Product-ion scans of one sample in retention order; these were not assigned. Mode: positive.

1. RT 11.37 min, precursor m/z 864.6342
m/z        相対強度
---------------------
479.3330   47
478.3157   99
477.3191   357
476.3621   77
475.3576   365
474.3551   999
472.3376   78
413.2661   149
365.1908   55
362.2291   53

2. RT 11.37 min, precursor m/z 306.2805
m/z        相対強度
---------------------
306.2784   999
304.2992   330
278.2931   62
276.2709   48
268.1830   70
212.2299   52
197.8297   64
109.0525   81

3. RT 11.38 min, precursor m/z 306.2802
m/z        相対強度
---------------------
306.2780   999
304.2982   285
279.2872   30
278.2822   29
212.2355   57
122.0564   33
109.0494   76

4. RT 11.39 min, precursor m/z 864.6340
m/z        相対強度
---------------------
479.3283   45
478.3215   121
477.3176   535
476.3606   83
475.3569   278
474.3548   999
473.3445   37
472.3336   51
413.2643   70
149.0249   35

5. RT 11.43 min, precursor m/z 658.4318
m/z        相対強度
---------------------
658.4289   999
599.4086   58
598.4030   107
486.2797   114
292.1530   107
274.1429   112
256.1317   60
247.1321   68
246.1479   84
228.1384   71

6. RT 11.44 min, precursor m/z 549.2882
m/z        相対強度
---------------------
549.2855   999
522.2930   60
521.2905   113
461.2288   62
447.2175   128
435.2546   77
266.1364   179
249.1279   54
248.1276   142
202.1221   64

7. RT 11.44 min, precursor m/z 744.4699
m/z        相対強度
---------------------
744.4666   999
740.5312   101
685.4689   101
684.4397   127
663.5001   125
625.4483   97
379.2234   139
336.1835   163
318.1676   132
272.1649   184

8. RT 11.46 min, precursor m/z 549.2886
m/z        相対強度
---------------------
549.2849   999
521.2928   132
447.2169   164
378.2623   130
267.1431   175
266.1389   452
249.1333   170
248.1281   526
220.1349   162
202.1220   231

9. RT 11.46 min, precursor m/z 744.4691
m/z        相対強度
---------------------
744.4650   999
741.5269   215
740.5241   226
685.4781   148
624.4326   126
379.2228   186
318.1708   141
300.1610   237
272.1695   119
254.1538   120

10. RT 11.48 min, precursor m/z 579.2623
m/z        相対強度
---------------------
579.2598   999
577.3704   101
536.2726   65
535.2696   226
507.2766   95
504.2450   149
503.2451   502
492.2206   81
420.2307   93
292.1617   67

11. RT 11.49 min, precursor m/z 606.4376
m/z        相対強度
---------------------
606.4343   999
382.1843   194
337.1800   164
322.1642   268
277.1668   216
276.1589   583
258.1477   250
235.1327   256
217.1232   292
189.1284   290

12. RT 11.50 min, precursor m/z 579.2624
m/z        相対強度
---------------------
579.2622   999
577.3735   131
561.4644   94
551.2609   76
536.2676   75
535.2687   168
504.2437   143
503.2433   335
421.2420   92
420.2255   106

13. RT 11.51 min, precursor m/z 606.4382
m/z        相対強度
---------------------
606.4341   999
603.3979   101
434.2799   139
364.1792   102
336.1746   167
276.1562   139
258.1479   180
190.1232   116
189.1281   225
146.1169   98

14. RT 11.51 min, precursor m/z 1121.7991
m/z        相対強度
---------------------
658.4328   35
577.3671   27
574.3987   104
573.3942   452
572.3930   999

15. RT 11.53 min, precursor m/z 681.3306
m/z        相対強度
---------------------
681.3274   999
679.3414   145
678.4452   120
677.5023   210
581.3129   138
580.3019   357
521.2876   122
493.2529   146
340.3484   315
339.3429   202

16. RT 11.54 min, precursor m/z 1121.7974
m/z        相対強度
---------------------
1119.6403  48
832.9984   35
659.4550   58
637.2920   51
574.3989   113
573.4006   304
572.3909   999
460.2744   49
375.2331   36
266.1428   55

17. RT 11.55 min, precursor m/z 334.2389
m/z        相対強度
---------------------
332.3322   999
321.3146   867
303.3016   346
248.8436   297
225.1205   302
222.1175   380
156.1408   468
114.0931   448
111.1168   443
49.8965    331

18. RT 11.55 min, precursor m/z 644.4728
m/z        相対強度
---------------------
644.4676   999
642.4501   265
641.5328   280
641.4453   442
626.4736   252
391.2475   421
390.2475   437
373.2374   298
372.2350   511
105.0692   241

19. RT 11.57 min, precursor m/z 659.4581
m/z        相対強度
---------------------
659.4560   999
657.4521   138
599.4406   175
486.2816   200
333.1355   243
274.1454   214
247.1328   123
228.1424   172
202.1242   135
161.0622   120

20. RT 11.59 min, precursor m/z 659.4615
m/z        相対強度
---------------------
659.4583   999
599.4380   117
547.3356   125
417.2696   119
353.2050   112
334.1272   140
333.1434   112
274.1434   189
247.1319   97
223.1436   123

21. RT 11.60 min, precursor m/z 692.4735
m/z        相対強度
---------------------
692.4703   999
689.5190   184
633.4541   299
632.4460   184
580.3524   186
520.3228   200
413.0601   191
411.0643   333
391.2488   258
390.2462   322

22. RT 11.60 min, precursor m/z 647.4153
m/z        相対強度
---------------------
647.4139   999
645.4754   364
644.4650   321
391.2443   344
390.2439   589
373.2341   207
372.2322   409
281.1426   181
263.1255   201
235.1329   212

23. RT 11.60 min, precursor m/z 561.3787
m/z        相対強度
---------------------
561.3735   999
559.4444   60
559.3815   116
558.4431   180
546.5126   52
449.2433   69
276.1620   48
237.1118   106
166.1677   54
130.1594   49

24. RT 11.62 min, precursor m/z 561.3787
m/z        相対強度
---------------------
561.3773   999
559.5145   68
559.4369   71
559.3959   82
558.6108   64
558.4462   225
450.2518   47
237.1118   198
207.1171   45
168.1813   51

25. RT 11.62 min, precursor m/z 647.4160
m/z        相対強度
---------------------
647.4146   999
645.4762   98
644.4702   103
578.2855   114
391.2475   81
390.2448   182
372.2371   93
281.1406   136
263.1281   173
235.1342   185

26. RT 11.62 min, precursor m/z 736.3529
m/z        相対強度
---------------------
736.3462   999
734.5439   89
734.4816   181
733.5425   90
676.3261   190
620.2966   84
619.2928   203
560.2728   124
559.2692   294
495.3307   85

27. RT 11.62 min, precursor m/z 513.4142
m/z        相対強度
---------------------
513.4119   999
511.3584   147
510.8028   28
510.5221   23
510.2651   18
321.8449   24
278.0062   28
185.9981   19
156.0862   29

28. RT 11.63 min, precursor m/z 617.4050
m/z        相対強度
---------------------
617.4008   999
615.5750   126
615.4684   136
615.4088   98
614.5803   158
614.4362   151
506.2746   102
505.2716   173
390.2428   284
372.2383   156

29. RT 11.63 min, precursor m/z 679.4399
m/z        相対強度
---------------------
679.4361   419
677.4969   440
677.4247   999
617.4045   83
505.2851   72
477.3182   104
235.0969   121
233.0788   80
195.1009   69
159.0821   68

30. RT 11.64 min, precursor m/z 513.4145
m/z        相対強度
---------------------
513.4118   999
511.3615   199
162.1014   20
153.1336   22
143.0213   20

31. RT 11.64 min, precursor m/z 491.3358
m/z        相対強度
---------------------
491.3340   999
489.4588   53
489.3725   105
489.3331   125
488.3616   79
379.2064   65
312.2258   65
311.2971   41
239.1484   189
165.1652   43

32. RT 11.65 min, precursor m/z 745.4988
m/z        相対強度
---------------------
745.4932   999
687.4822   92
685.4749   272
551.3652   141
491.3518   135
407.2953   107
389.3004   90
295.1662   109
278.1574   102
277.1564   134

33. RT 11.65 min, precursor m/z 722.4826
m/z        相対強度
---------------------
722.4819   999
720.4633   120
719.4734   124
718.4581   116
663.4933   318
550.4888   151
549.4834   270
543.5181   333
542.5093   299
524.4995   131

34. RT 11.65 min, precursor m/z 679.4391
m/z        相対強度
---------------------
679.4343   539
677.4884   385
677.4228   999
618.4017   149
617.3968   98
505.2757   104
279.0843   178
239.0945   128
233.0784   137
207.1018   170

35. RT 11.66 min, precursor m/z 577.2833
m/z        相対強度
---------------------
577.2823   999
550.2867   235
549.2852   391
522.2565   60
504.2449   139
503.2431   469
489.2233   60
477.2279   61
476.2209   106
421.2400   91

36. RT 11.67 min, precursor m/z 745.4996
m/z        相対強度
---------------------
745.4969   999
743.4766   170
686.4805   185
685.4727   310
663.4862   144
491.3465   121
399.2166   102
379.2194   156
295.1631   99
277.1564   105

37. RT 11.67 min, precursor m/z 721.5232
m/z        相対強度
---------------------
721.5223   999
719.4655   428
718.5594   111
664.4938   117
663.4987   131
549.4898   154
543.5178   131
542.5114   173
524.4987   187
389.2774   103

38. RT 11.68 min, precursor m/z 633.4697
m/z        相対強度
---------------------
633.4695   999
631.5300   81
631.4697   157
631.4340   110
630.4580   102
577.4584   278
353.2068   81
269.1500   104
223.1447   133
177.0510   90

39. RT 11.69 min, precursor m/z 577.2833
m/z        相対強度
---------------------
577.2811   999
574.3997   114
550.2912   274
549.2876   885
521.2475   133
504.2443   283
503.2411   622
489.2270   126
476.2208   338
421.2384   290

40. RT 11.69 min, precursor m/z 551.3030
m/z        相対強度
---------------------
551.3013   999
549.4836   84
524.3084   93
523.3075   299
522.3019   117
495.2755   99
450.2398   216
435.2165   192
422.2400   76
421.2393   79

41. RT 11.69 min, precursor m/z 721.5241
m/z        相対強度
---------------------
721.5228   999
719.4725   153
718.5593   91
718.4530   71
664.4921   82
663.4905   155
550.4911   67
549.4894   111
543.5256   78
542.5107   118

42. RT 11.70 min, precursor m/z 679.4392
m/z        相対強度
---------------------
679.4389   546
677.4957   792
677.4240   999
618.4171   93
617.4017   197
279.0862   283
239.0933   101
233.0793   106
221.0833   124
207.1013   107

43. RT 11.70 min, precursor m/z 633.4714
m/z        相対強度
---------------------
633.4707   999
631.4880   64
631.4299   157
578.4650   62
577.4600   220
507.3430   68
465.3343   59
419.2805   58
381.2739   64
177.0544   133

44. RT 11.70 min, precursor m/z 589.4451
m/z        相対強度
---------------------
589.4429   999
587.4526   118
587.4066   95
574.4561   112
485.3673   78
481.2705   87
479.2567   78
337.1682   102
157.0991   78
91.0505    80

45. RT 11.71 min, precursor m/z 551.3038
m/z        相対強度
---------------------
551.3007   999
524.3101   175
523.3020   234
522.2983   43
495.2749   72
477.2659   61
451.2412   56
450.2402   153
449.2383   51
435.2190   116

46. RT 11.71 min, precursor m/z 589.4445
m/z        相対強度
---------------------
589.4431   999
587.4091   152
480.2705   108
479.2506   123
393.3687   61
377.1964   78
367.1346   78
283.2668   61
211.0540   81
198.0901   61

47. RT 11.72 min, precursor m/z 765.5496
m/z        相対強度
---------------------
765.5449   999
763.5616   113
763.4692   315
734.4268   124
388.2487   145
287.0934   113
283.1158   171
265.1073   146
184.0744   120
119.0841   121

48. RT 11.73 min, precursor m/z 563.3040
m/z        相対強度
---------------------
563.3018   999
561.2838   63
536.3062   79
536.2792   44
535.3025   145
534.2628   70
507.2760   46
447.2158   110
436.2557   53
435.2521   100

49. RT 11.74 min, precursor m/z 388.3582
m/z        相対強度
---------------------
388.3578   999
299.2384   58
171.1450   62
149.0231   198
122.0943   48
117.0652   74
106.0699   98
105.0708   227

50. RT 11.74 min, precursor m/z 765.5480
m/z        相対強度
---------------------
765.5474   999
763.4808   339
761.5762   101
381.3322   79
346.2294   70
339.1769   73
308.1140   82
265.1097   175
184.0727   175
111.0400   75

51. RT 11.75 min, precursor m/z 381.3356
m/z        相対強度
---------------------
381.3336   999
135.1161   60

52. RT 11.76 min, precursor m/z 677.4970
m/z        相対強度
---------------------
677.4954   999
675.4648   108
674.4557   102
617.4064   59
279.0869   60
239.0912   137
237.0739   58
233.0801   56
205.0851   61
193.0859   62

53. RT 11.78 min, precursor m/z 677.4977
m/z        相対強度
---------------------
677.4948   999
675.4649   57
674.4551   52
593.2774   158
507.2867   45
505.2739   46
279.0814   48
239.0900   46
221.0781   57
193.0851   89

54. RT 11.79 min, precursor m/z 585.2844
m/z        相対強度
---------------------
585.2827   999
469.3601   276
441.3203   249
439.2773   262
399.2675   241
383.2019   318
337.2322   302
309.1344   321
281.1729   265
177.0894   842

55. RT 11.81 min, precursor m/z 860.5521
m/z        相対強度
---------------------
860.5500   999
858.5300   291
800.5256   152
799.5261   143
798.5037   136
381.1588   85
378.1904   78
360.1770   135
332.1818   192
321.1351   214

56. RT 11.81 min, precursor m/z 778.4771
m/z        相対強度
---------------------
776.5059   349
775.5135   395
774.5116   327
746.4388   333
718.4693   305
454.2505   313
398.1856   299
337.2175   999
296.1191   325
184.0721   465

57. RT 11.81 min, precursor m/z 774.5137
m/z        相対強度
---------------------
774.5108   999
772.4929   293
746.4333   196
712.4857   155
454.2545   174
398.1897   200
337.2198   436
334.1643   269
295.1162   348
277.1054   271

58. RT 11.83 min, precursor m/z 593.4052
m/z        相対強度
---------------------
593.4009   999
591.4495   82
591.3858   667
590.4469   239
533.3766   64
503.2439   133
481.2732   99
479.2615   67
213.0759   182
195.0634   102

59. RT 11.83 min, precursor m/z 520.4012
m/z        相対強度
---------------------
520.3978   999
408.2712   78
296.1487   72
278.1350   109
251.1478   132
250.1437   436
209.1148   119
191.1034   100
190.1217   59
149.0970   67

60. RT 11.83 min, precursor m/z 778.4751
m/z        相対強度
---------------------
778.4714   999
776.5193   434
775.5121   625
774.5112   397
454.2497   425
398.1910   313
338.2194   435
337.2147   930
295.1171   454
277.1052   408

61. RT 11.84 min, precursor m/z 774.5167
m/z        相対強度
---------------------
774.5109   999
772.4945   313
746.4294   209
715.4838   155
454.2474   210
398.1866   135
337.2169   335
334.1647   243
295.1185   271
277.1055   211

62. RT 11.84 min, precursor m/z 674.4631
m/z        相対強度
---------------------
674.4563   999
672.5427   219
672.4614   251
477.3176   204
421.2566   380
361.2391   229
335.2212   318
294.1334   261
239.0949   158
193.0855   157

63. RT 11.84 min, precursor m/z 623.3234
m/z        相対強度
---------------------
623.3201   999
579.2858   177
578.2829   102
577.2759   194
549.2844   331
549.2375   136
477.2254   100
476.2117   168
450.2359   186
420.2249   136

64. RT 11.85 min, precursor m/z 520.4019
m/z        相対強度
---------------------
520.3990   999
408.2766   74
296.1494   75
278.1382   93
250.1431   283
232.1322   83
191.1066   92
190.1199   78
163.1095   61
149.0937   89

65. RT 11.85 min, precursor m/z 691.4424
m/z        相対強度
---------------------
691.4393   999
689.4854   67
688.4694   92
631.4219   98
520.2939   42
519.2911   88
251.0919   320
233.0808   59
223.0963   45
205.0850   138

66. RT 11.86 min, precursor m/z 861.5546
m/z        相対強度
---------------------
861.5534   526
750.4229   248
749.4261   684
693.3604   418
528.3002   291
527.3005   876
471.2386   674
416.1805   246
415.1752   999
378.1927   244

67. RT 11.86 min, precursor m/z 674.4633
m/z        相対強度
---------------------
674.4594   999
672.6531   170
672.5333   237
671.4750   180
421.2499   161
391.2841   297
361.2274   168
335.2163   205
294.1298   478
240.0936   146

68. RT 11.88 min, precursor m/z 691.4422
m/z        相対強度
---------------------
691.4398   999
689.4793   94
688.4749   91
631.4205   85
520.2895   52
519.2949   90
252.0938   50
251.0920   256
233.0797   98
205.0865   158

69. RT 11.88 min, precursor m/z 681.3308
m/z        相対強度
---------------------
681.3292   999
678.4941   149
677.5005   109
594.2808   256
593.2764   602
575.2650   82
549.2859   176
504.2472   72
503.2447   164
465.2293   119

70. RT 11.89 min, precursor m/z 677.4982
m/z        相対強度
---------------------
677.4966   739
674.4605   302
649.3004   138
594.2766   233
593.2756   999
575.2576   117
549.2856   299
503.2449   441
479.2395   106
465.2267   267

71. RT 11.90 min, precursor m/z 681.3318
m/z        相対強度
---------------------
681.3273   999
649.3002   76
594.2784   270
593.2765   652
575.2632   86
550.2894   87
549.2856   215
503.2443   211
480.2508   81
465.2290   126

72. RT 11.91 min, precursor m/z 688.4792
m/z        相対強度
---------------------
688.4744   387
686.4587   164
631.4169   260
519.2905   226
325.1656   126
269.1012   230
251.0913   999
233.0809   272
223.0965   142
205.0860   365

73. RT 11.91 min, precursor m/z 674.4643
m/z        相対強度
---------------------
674.4561   999
672.6483   208
672.5500   224
533.3778   210
481.3177   172
457.2927   198
456.3012   184
421.2640   190
294.1321   371
145.1029   196

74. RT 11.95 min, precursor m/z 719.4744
m/z        相対強度
---------------------
719.4709   999
717.5109   119
717.4747   116
717.4387   140
716.5486   120
686.4553   107
607.3490   131
549.4866   120
390.2450   169
358.2708   91

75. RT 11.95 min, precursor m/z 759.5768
m/z        相対強度
---------------------
759.5753   999
757.4938   206
755.5174   101
648.4564   85
647.4539   150
567.2924   80
535.3205   112
409.2247   72
296.1978   72
119.0835   71

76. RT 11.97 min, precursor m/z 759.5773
m/z        相対強度
---------------------
759.5727   999
757.5922   94
757.4949   73
756.5270   65
742.9414   68
648.4517   66
647.4450   122
535.3278   111
283.1634   82
184.0783   66

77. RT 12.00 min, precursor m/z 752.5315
m/z        相対強度
---------------------
752.5320   212
653.4610   235
392.2478   207
391.2475   316
390.2466   999
359.2811   341
358.2733   906
358.2231   225
259.1488   205
185.1332   230

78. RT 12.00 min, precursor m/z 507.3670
m/z        相対強度
---------------------
507.3646   999
505.3456   357
488.1978   63
395.2345   51
372.2278   52
227.1223   55
183.0642   86
182.1046   62
131.0369   81
105.0720   58

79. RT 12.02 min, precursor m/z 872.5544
m/z        相対強度
---------------------
872.5530   999
813.5468   250
812.5318   161
594.2692   149
593.2709   165
533.2556   160
372.1905   146
354.1642   144
344.1887   155
308.1592   129

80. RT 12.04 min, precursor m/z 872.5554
m/z        相対強度
---------------------
872.5490   999
868.5225   76
813.5531   221
812.5269   274
594.2750   119
593.2731   159
390.1889   187
344.1906   128
327.1530   79
326.1717   261

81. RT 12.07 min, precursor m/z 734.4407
m/z        相対強度
---------------------
734.4379   875
383.2086   111
339.2304   337
284.1713   287
283.1690   999
271.0818   98
253.0721   244
207.0652   82
161.0623   82
105.0721   87

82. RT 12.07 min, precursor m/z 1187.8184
m/z        相対強度
---------------------
608.4144   38
607.4101   111
606.4076   342
605.4022   999
603.4375   60
602.4461   42
600.4105   24
545.3798   25

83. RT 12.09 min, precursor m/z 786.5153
m/z        相対強度
---------------------
786.5135   999
727.5148   130
726.4885   317
364.1719   88
347.1641   90
346.1658   293
318.1676   212
300.1592   246
282.1487   89
272.1668   96

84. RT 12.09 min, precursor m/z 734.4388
m/z        相対強度
---------------------
734.4356   351
732.5001   80
561.3384   78
449.2125   78
339.2313   106
284.1734   161
283.1696   999
271.0788   109
253.0709   148
135.0804   80

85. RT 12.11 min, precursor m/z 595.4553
m/z        相対強度
---------------------
595.4544   999
592.3733   111
578.4428   90
488.2953   128
338.1927   140
313.1974   104
282.1309   100
281.1408   98
264.1224   199
179.0713   89

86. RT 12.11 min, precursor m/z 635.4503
m/z        相対強度
---------------------
635.4481   999
633.4327   404
629.2759   65
575.4456   79
532.2211   61
523.3251   76
522.3192   121
411.1923   61
410.9326   65
175.1319   69

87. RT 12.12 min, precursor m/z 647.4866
m/z        相対強度
---------------------
647.4855   709
645.4795   79
632.6230   86
393.2513   85
391.2499   401
390.2458   999
373.2404   125
372.2385   108
358.2175   96
230.1105   84

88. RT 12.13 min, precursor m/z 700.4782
m/z        相対強度
---------------------
700.4744   999
641.4566   108
640.4543   181
588.3552   107
528.3281   204
526.5212   153
508.5087   169
320.1484   365
274.1443   97
256.1341   86

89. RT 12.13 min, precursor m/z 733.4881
m/z        相対強度
---------------------
733.4869   999
731.5323   170
730.5216   166
673.4575   141
621.3582   103
618.3930   97
562.3412   105
561.3372   266
449.2141   129
163.0786   113

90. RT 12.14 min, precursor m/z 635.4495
m/z        相対強度
---------------------
635.4484   999
633.4333   839
632.4471   200
524.3341   120
523.3222   107
521.3057   101
506.3184   83
505.3120   115
411.2030   143
409.1869   170

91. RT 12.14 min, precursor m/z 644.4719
m/z        相対強度
---------------------
644.4739   71
392.2434   112
391.2487   192
390.2462   999
372.2330   127
358.2226   101
152.0503   55
133.1054   56
121.0986   58
111.0232   54

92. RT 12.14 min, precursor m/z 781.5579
m/z        相対強度
---------------------
726.4880   579
666.4688   225
614.3684   302
420.2349   200
364.1738   211
346.1655   999
328.1501   211
318.1690   383
300.1581   378
282.1519   222

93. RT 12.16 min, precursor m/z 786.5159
m/z        相対強度
---------------------
786.5134   999
727.4942   74
726.4909   185
614.3663   68
364.1730   65
346.1655   253
328.1544   69
318.1705   103
300.1606   99
282.1487   52

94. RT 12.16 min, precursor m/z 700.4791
m/z        相対強度
---------------------
700.4756   999
641.4589   74
640.4573   128
588.3516   80
528.3293   112
320.1495   264
302.1389   72
274.1445   95
256.1322   84
246.1474   61

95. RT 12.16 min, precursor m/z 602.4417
m/z        相対強度
---------------------
602.4382   999
600.4243   134
545.3798   69
493.2788   64
491.3145   52
490.3143   146
433.2542   62
378.1887   96
225.0734   85
207.0625   58

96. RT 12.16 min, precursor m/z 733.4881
m/z        相対強度
---------------------
733.4839   999
731.5314   110
730.5187   70
673.4673   112
621.3521   87
562.3367   65
561.3405   241
383.2056   65
253.0684   82
235.0564   66

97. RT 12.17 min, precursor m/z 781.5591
m/z        相対強度
---------------------
726.4894   659
666.4653   245
614.3680   278
364.1747   206
346.1645   999
328.1581   260
318.1708   490
300.1586   396
282.1492   434
254.1529   266

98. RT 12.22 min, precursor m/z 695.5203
m/z        相対強度
---------------------
640.4538   999
588.3479   505
528.3287   746
506.3472   312
320.1487   948
302.1369   617
284.1309   297
274.1450   376
256.1328   696
246.1479   364

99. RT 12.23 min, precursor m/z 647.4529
m/z        相対強度
---------------------
647.4507   999
645.4889   62
535.3226   150
489.3415   44
423.1987   107
405.1850   59
391.2474   139
390.2453   244
279.0887   37
264.2660   37

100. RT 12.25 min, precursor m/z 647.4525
m/z        相対強度
---------------------
647.4506   999
645.4280   26
537.3259   39
536.3252   99
535.3251   291
424.2000   34
423.1996   84
405.1901   49
391.2527   24
390.2435   87

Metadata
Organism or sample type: Cyanobacteria
Acquired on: maXis
Preparation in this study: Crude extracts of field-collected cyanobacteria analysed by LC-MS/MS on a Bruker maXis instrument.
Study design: A crude extract library of field-collected marine cyanobacteria from Panama and the Red Sea, profiled by LC-MS/MS for natural product discovery. Each run is a different field collection, with no designed comparison between groups.
Sample: method: maXis LC-MS/MS; material: field-collected marine cyanobacteria crude extract
Dataset: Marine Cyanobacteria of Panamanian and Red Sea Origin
